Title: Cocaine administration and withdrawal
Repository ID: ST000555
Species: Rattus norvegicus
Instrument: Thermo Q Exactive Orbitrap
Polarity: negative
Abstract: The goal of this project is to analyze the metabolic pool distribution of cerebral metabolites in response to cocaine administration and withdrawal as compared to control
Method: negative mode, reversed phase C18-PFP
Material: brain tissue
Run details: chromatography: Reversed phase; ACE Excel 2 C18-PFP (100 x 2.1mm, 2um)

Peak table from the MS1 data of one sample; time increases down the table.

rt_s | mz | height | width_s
340 | 866.6 | 1.1e4 | 4
340 | 771.8 | 1.1e4 | 7
340 | 678.7 | 1.0e4 | 4
340 | 743.6 | 1.0e4 | 5
340 | 155.0 | 7.8e3 | 5
340 | 451.5 | 7.4e3 | 3
340 | 933.3 | 7.0e3 | 4
340 | 708.1 | 6.7e3 | 5
340 | 714.7 | 6.7e3 | 2
340 | 881.3 | 6.4e3 | 3
340 | 443.3 | 6.4e3 | 3
340 | 358.1 | 6.4e3 | 5
340 | 706.1 | 6.2e3 | 2
340 | 995.3 | 5.9e3 | 4
340 | 547.5 | 5.6e3 | 4
340 | 892.4 | 3.3e4 | 9
340 | 908.3 | 2.1e4 | 4
340 | 280.5 | 1.2e4 | 3
340 | 356.6 | 9.2e3 | 9
340 | 607.6 | 6.5e3 | 4
340 | 975.0 | 5.7e3 | 4
341 | 913.2 | 1.7e4 | 2
341 | 393.8 | 1.4e4 | 4
341 | 709.4 | 1.3e4 | 3
341 | 441.3 | 1.2e4 | 4
341 | 981.8 | 1.0e4 | 3
341 | 742.4 | 8.6e3 | 4
341 | 952.9 | 7.9e3 | 9
341 | 788.6 | 7.8e3 | 2
341 | 991.5 | 6.7e3 | 2
341 | 228.9 | 6.3e3 | 7
341 | 652.4 | 5.5e3 | 3
341 | 853.5 | 5.4e3 | 3
341 | 915.3 | 2.6e4 | 3
341 | 689.1 | 1.2e4 | 6
341 | 693.4 | 1.1e4 | 9
341 | 920.0 | 9.4e3 | 3
341 | 705.5 | 8.6e3 | 5
341 | 713.8 | 7.4e3 | 5
341 | 449.5 | 6.9e3 | 3
341 | 973.0 | 6.7e3 | 8
341 | 378.3 | 5.9e3 | 5
342 | 869.4 | 1.2e4 | 13
342 | 959.2 | 1.2e4 | 10
342 | 996.1 | 6.9e3 | 2
342 | 795.6 | 5.8e3 | 4
342 | 336.4 | 3.2e4 | 4
342 | 893.3 | 2.1e4 | 8
342 | 959.8 | 1.6e4 | 4
342 | 998.0 | 1.5e4 | 2
342 | 825.6 | 1.4e4 | 7
342 | 932.5 | 1.3e4 | 2
342 | 401.2 | 1.2e4 | 6
342 | 729.8 | 1.1e4 | 3
342 | 770.9 | 1.1e4 | 2
342 | 921.4 | 9.5e3 | 5
342 | 806.7 | 8.7e3 | 2
342 | 328.5 | 7.8e3 | 3
342 | 984.3 | 7.8e3 | 7
342 | 493.6 | 7.3e3 | 6
342 | 245.2 | 7.1e3 | 4
342 | 881.0 | 6.8e3 | 3
342 | 763.6 | 6.7e3 | 8
342 | 653.4 | 6.6e3 | 2
342 | 983.2 | 5.8e3 | 4
342 | 934.5 | 5.8e3 | 3
342 | 830.8 | 1.9e4 | 2
342 | 673.7 | 1.5e4 | 23
342 | 827.4 | 1.1e4 | 3
342 | 906.2 | 1.0e4 | 3
342 | 905.2 | 8.7e3 | 6
342 | 627.6 | 7.5e3 | 4
342 | 947.4 | 7.5e3 | 10
342 | 379.2 | 7.4e3 | 6
343 | 956.1 | 2.6e4 | 3
343 | 335.4 | 1.5e4 | 2
343 | 937.7 | 1.4e4 | 9
343 | 958.7 | 1.1e4 | 5
343 | 980.7 | 1.1e4 | 5
343 | 584.3 | 1.0e4 | 3
343 | 679.1 | 1.0e4 | 2
343 | 768.6 | 6.1e3 | 4
343 | 538.2 | 5.5e3 | 2
343 | 562.6 | 2.7e4 | 3
343 | 958.1 | 2.6e4 | 8
343 | 300.3 | 1.5e4 | 3
343 | 251.2 | 1.0e4 | 4
343 | 921.7 | 9.4e3 | 3
343 | 919.1 | 9.4e3 | 8
343 | 476.5 | 9.2e3 | 10
343 | 545.2 | 8.3e3 | 3
343 | 624.1 | 7.9e3 | 4
343 | 169.1 | 6.7e3 | 8
343 | 598.4 | 6.3e3 | 2
343 | 340.6 | 5.7e3 | 5
344 | 695.5 | 3.1e4 | 2
344 | 913.7 | 2.4e4 | 4
344 | 882.2 | 1.6e4 | 10
344 | 964.4 | 1.4e4 | 3
344 | 543.5 | 1.0e4 | 2
344 | 596.3 | 1.0e4 | 7
344 | 716.8 | 9.3e3 | 3
344 | 967.8 | 8.9e3 | 9
344 | 819.8 | 8.8e3 | 7
344 | 576.0 | 7.3e3 | 3
344 | 267.3 | 6.1e3 | 5
344 | 762.5 | 6.0e3 | 3
344 | 718.6 | 2.2e4 | 10
344 | 837.4 | 1.8e4 | 10
344 | 924.6 | 1.7e4 | 4
344 | 773.6 | 1.5e4 | 8
344 | 710.6 | 1.2e4 | 3
344 | 683.2 | 9.9e3 | 4
344 | 843.7 | 8.2e3 | 7
344 | 706.4 | 8.2e3 | 3
344 | 641.5 | 6.3e3 | 5
344 | 676.7 | 6.0e3 | 9
344 | 271.3 | 6.0e3 | 3
345 | 870.6 | 3.3e4 | 4
345 | 910.3 | 2.2e4 | 9
345 | 496.4 | 2.1e4 | 2
345 | 951.9 | 2.0e4 | 2
345 | 789.6 | 1.7e4 | 8
345 | 692.1 | 1.6e4 | 3
345 | 691.0 | 1.5e4 | 11
345 | 941.0 | 1.1e4 | 3
345 | 597.3 | 1.1e4 | 4
345 | 667.7 | 1.0e4 | 6
345 | 725.8 | 8.6e3 | 3
345 | 382.2 | 5.5e3 | 5
345 | 829.9 | 1.3e4 | 11
345 | 976.0 | 1.2e4 | 6
345 | 935.9 | 1.1e4 | 3
345 | 421.3 | 1.1e4 | 5
345 | 324.8 | 9.3e3 | 5
345 | 927.4 | 8.2e3 | 16
345 | 422.3 | 6.5e3 | 9
345 | 187.1 | 6.1e3 | 2
346 | 891.3 | 3.4e4 | 6
346 | 329.3 | 1.7e4 | 4
346 | 964.7 | 1.4e4 | 10
346 | 688.7 | 1.4e4 | 8
346 | 820.5 | 1.1e4 | 3
346 | 946.0 | 1.0e4 | 6
346 | 950.2 | 1.0e4 | 4
346 | 969.9 | 8.3e3 | 3
346 | 933.0 | 6.5e3 | 5
346 | 313.3 | 6.2e3 | 9
346 | 233.2 | 5.9e3 | 6
346 | 375.1 | 3.0e4 | 3
346 | 315.2 | 2.6e4 | 2
346 | 407.2 | 1.5e4 | 4
346 | 816.3 | 1.3e4 | 5
346 | 907.8 | 1.1e4 | 4
346 | 825.9 | 9.7e3 | 4
346 | 408.2 | 8.5e3 | 3
346 | 502.4 | 7.6e3 | 2
346 | 703.5 | 5.7e3 | 11
346 | 308.5 | 5.4e3 | 4
346 | 418.6 | 3.6e4 | 3
346 | 419.6 | 1.7e4 | 2
346 | 492.5 | 1.0e4 | 3
346 | 239.3 | 7.6e3 | 3
346 | 974.1 | 7.1e3 | 3
346 | 429.1 | 6.8e3 | 4
346 | 981.7 | 6.1e3 | 3
347 | 881.5 | 1.6e4 | 2
347 | 145.0 | 1.3e4 | 4
347 | 806.2 | 9.6e3 | 6
347 | 596.8 | 9.4e3 | 5
347 | 680.8 | 7.0e3 | 6
347 | 742.6 | 6.4e3 | 4
347 | 435.5 | 5.4e3 | 2
347 | 845.6 | 3.2e4 | 4
347 | 690.1 | 1.8e4 | 3
347 | 918.2 | 1.7e4 | 13
347 | 984.7 | 1.1e4 | 3
347 | 842.5 | 1.1e4 | 5
347 | 404.4 | 1.1e4 | 9
347 | 323.5 | 8.8e3 | 4
348 | 501.4 | 1.9e4 | 4
348 | 827.9 | 1.4e4 | 2
348 | 962.2 | 7.2e3 | 4
348 | 804.7 | 5.7e3 | 3
348 | 172.9 | 1.9e4 | 7
348 | 825.1 | 1.5e4 | 4
348 | 674.6 | 1.2e4 | 3
348 | 986.9 | 1.1e4 | 3
348 | 983.9 | 1.1e4 | 4
348 | 929.9 | 1.0e4 | 4
348 | 993.8 | 8.6e3 | 11
348 | 933.9 | 7.9e3 | 6
348 | 865.7 | 7.7e3 | 5
348 | 474.5 | 7.0e3 | 6
349 | 630.7 | 1.8e4 | 13
349 | 937.6 | 7.4e3 | 4
349 | 555.7 | 7.3e3 | 4
349 | 477.6 | 6.9e3 | 6
349 | 852.9 | 6.6e3 | 3
349 | 935.4 | 6.4e3 | 7
